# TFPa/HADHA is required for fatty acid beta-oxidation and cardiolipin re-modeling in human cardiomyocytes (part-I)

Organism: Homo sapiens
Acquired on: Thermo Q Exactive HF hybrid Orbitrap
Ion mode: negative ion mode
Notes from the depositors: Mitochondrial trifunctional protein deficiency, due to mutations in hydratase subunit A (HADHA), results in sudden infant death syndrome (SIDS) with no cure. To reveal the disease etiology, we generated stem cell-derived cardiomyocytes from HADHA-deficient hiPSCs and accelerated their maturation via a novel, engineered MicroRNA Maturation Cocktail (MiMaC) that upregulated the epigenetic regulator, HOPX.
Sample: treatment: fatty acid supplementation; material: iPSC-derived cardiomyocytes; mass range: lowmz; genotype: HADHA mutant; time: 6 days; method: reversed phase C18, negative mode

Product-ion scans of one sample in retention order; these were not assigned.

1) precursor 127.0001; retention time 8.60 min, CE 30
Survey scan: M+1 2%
Mz:111.1694 int:100.0

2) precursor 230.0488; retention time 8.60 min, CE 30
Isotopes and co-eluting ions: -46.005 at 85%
Mz:79.6547 int:41.1
Mz:109.9112 int:47.0
Mz:184.0430 int:79.2
Mz:217.6674 int:47.9
Mz:217.6882 int:100.0

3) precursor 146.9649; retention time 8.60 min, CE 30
Mz:76.9941 int:87.9
Mz:78.8811 int:78.1
Mz:81.9417 int:81.9
Mz:82.9466 int:80.0
Mz:85.8952 int:76.9
Mz:86.0977 int:79.7
Mz:90.9628 int:100.0
Mz:97.1012 int:81.3
Mz:97.1079 int:82.6
Mz:99.8510 int:87.8
Mz:104.0306 int:77.9
Mz:104.0390 int:85.7
Mz:111.1252 int:85.1
Mz:124.9611 int:96.9
Mz:127.8463 int:69.9
Mz:131.0938 int:76.9
Mz:137.9563 int:74.8
Mz:142.9767 int:75.4

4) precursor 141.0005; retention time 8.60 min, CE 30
Mz:93.3818 int:100.0
Mz:137.6165 int:95.0

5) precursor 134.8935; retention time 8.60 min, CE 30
Mz:123.8650 int:1.7
Mz:134.8936 int:100.0

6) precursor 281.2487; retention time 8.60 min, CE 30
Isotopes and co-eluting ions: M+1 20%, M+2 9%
Mz:116.9714 int:3.5
Mz:281.2487 int:100.0

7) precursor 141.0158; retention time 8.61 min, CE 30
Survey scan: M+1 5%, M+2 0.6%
Mz:75.3161 int:80.3
Mz:95.9866 int:88.7
Mz:133.8365 int:100.0

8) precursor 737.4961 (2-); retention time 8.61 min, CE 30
Mz:152.9949 int:17.8
Mz:217.5630 int:3.0
Mz:279.2331 int:100.0
Mz:280.2371 int:7.6
Mz:281.2485 int:36.6
Mz:282.2518 int:2.2
Mz:305.2488 int:27.3
Mz:307.2656 int:15.6
Mz:415.2264 int:16.1
Mz:737.4885 int:2.0

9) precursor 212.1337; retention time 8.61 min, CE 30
Mz:92.0493 int:30.8
Mz:134.0268 int:4.9
Mz:136.0427 int:23.7
Mz:141.0005 int:34.1
Mz:146.0965 int:48.2
Mz:148.1122 int:100.0
Mz:156.0116 int:20.8
Mz:212.1358 int:7.3

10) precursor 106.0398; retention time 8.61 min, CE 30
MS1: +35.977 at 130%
Mz:70.8509 int:3.4
Mz:88.1140 int:3.0
Mz:106.0399 int:100.0

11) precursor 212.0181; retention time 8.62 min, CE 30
Mz:92.0493 int:28.1
Mz:136.0425 int:21.2
Mz:141.0004 int:31.6
Mz:146.0966 int:43.5
Mz:148.1122 int:100.0
Mz:156.0115 int:20.3

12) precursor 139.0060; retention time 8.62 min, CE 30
Mz:72.4111 int:3.4
Mz:77.9740 int:3.1
Mz:94.6357 int:3.1
Mz:96.9589 int:100.0
Mz:119.3633 int:4.0
Mz:139.0060 int:42.0

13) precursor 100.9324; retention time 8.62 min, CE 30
Mz:99.9246 int:74.4
Mz:100.9324 int:100.0

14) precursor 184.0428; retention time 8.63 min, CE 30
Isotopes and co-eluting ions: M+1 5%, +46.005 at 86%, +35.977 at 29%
Mz:76.9687 int:6.4
Mz:94.9793 int:3.4
Mz:148.0207 int:0.7
Mz:157.0511 int:1.0
Mz:166.0322 int:14.9
Mz:182.0275 int:1.3
Mz:184.0428 int:100.0

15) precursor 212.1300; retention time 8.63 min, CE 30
Mz:92.0493 int:28.7
Mz:136.0427 int:20.6
Mz:141.0004 int:27.3
Mz:146.0965 int:50.8
Mz:148.1122 int:100.0
Mz:156.0116 int:21.9

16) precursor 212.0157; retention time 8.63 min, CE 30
Mz:92.0493 int:30.1
Mz:134.0269 int:6.2
Mz:136.0427 int:19.0
Mz:141.0005 int:28.5
Mz:146.0965 int:45.3
Mz:148.1122 int:100.0
Mz:156.0114 int:15.9
Mz:212.0117 int:5.8

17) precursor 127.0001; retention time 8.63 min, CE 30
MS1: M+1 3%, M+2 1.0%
Mz:70.4535 int:94.9
Mz:77.5992 int:98.2
Mz:104.6103 int:100.0
Mz:109.2890 int:86.9
Mz:110.9556 int:94.9

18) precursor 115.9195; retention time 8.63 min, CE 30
Mz:75.9223 int:7.9
Mz:89.0132 int:45.1
Mz:99.9246 int:32.4
Mz:115.9195 int:100.0

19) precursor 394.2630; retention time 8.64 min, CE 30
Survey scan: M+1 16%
Mz:73.2107 int:68.3
Mz:85.3049 int:60.9
Mz:87.8422 int:69.8
Mz:99.8170 int:66.6
Mz:111.1943 int:70.8
Mz:119.1378 int:64.3
Mz:131.3373 int:66.7
Mz:147.8105 int:82.0
Mz:163.7254 int:76.5
Mz:220.7395 int:100.0
Mz:291.6639 int:72.4

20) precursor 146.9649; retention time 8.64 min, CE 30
Mz:93.1710 int:88.1
Mz:111.1675 int:100.0

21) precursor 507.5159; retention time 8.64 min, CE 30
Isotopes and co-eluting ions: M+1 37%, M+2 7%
Mz:126.8762 int:1.0
Mz:126.8852 int:0.6
Mz:216.9740 int:2.5
Mz:219.0592 int:0.6
Mz:227.7935 int:0.5
Mz:292.8733 int:0.6
Mz:447.3518 int:0.8
Mz:475.1562 int:0.9
Mz:484.1805 int:0.6
Mz:496.3315 int:0.7
Mz:507.5149 int:100.0

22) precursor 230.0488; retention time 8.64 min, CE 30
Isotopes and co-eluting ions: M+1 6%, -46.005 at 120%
Mz:104.7147 int:33.8
Mz:112.2701 int:33.8
Mz:158.4432 int:34.3
Mz:180.5713 int:37.0
Mz:184.0441 int:50.0
Mz:217.9783 int:100.0

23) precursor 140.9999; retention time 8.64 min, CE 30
Mz:76.1910 int:92.4
Mz:104.2584 int:100.0
Mz:130.4486 int:99.8

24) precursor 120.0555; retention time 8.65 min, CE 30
Mz:87.5116 int:5.3
Mz:92.0238 int:6.1
Mz:97.7990 int:5.6
Mz:120.0555 int:100.0

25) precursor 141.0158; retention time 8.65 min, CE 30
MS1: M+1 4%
Mz:114.0781 int:100.0

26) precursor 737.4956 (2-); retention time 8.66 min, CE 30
Mz:94.0092 int:2.3
Mz:111.0624 int:2.6
Mz:152.9953 int:16.3
Mz:171.6920 int:2.6
Mz:178.4456 int:2.5
Mz:189.6681 int:2.1
Mz:217.5650 int:10.7
Mz:217.5873 int:3.0
Mz:279.2332 int:100.0
Mz:280.2369 int:5.4
Mz:281.2495 int:38.5
Mz:305.2492 int:33.1
Mz:307.2656 int:12.5
Mz:410.3330 int:3.2
Mz:415.2239 int:10.3
Mz:1221.7723 int:3.1

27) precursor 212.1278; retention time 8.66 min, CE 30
Mz:92.0494 int:26.8
Mz:134.0270 int:6.3
Mz:136.0427 int:22.2
Mz:141.0005 int:33.2
Mz:146.0966 int:43.6
Mz:148.1122 int:100.0
Mz:156.0115 int:21.6
Mz:212.1239 int:6.6

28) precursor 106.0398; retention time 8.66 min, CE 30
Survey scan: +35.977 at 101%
Mz:79.0283 int:3.5
Mz:83.2031 int:3.3
Mz:95.2703 int:3.5
Mz:104.1491 int:3.3
Mz:106.0398 int:100.0

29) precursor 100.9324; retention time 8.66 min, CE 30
Mz:99.9246 int:68.1
Mz:100.9121 int:0.7
Mz:100.9323 int:100.0

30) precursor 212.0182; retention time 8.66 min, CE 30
Mz:92.0493 int:27.7
Mz:136.0425 int:23.9
Mz:141.0006 int:29.2
Mz:146.0965 int:45.1
Mz:148.1122 int:100.0
Mz:156.0117 int:17.8
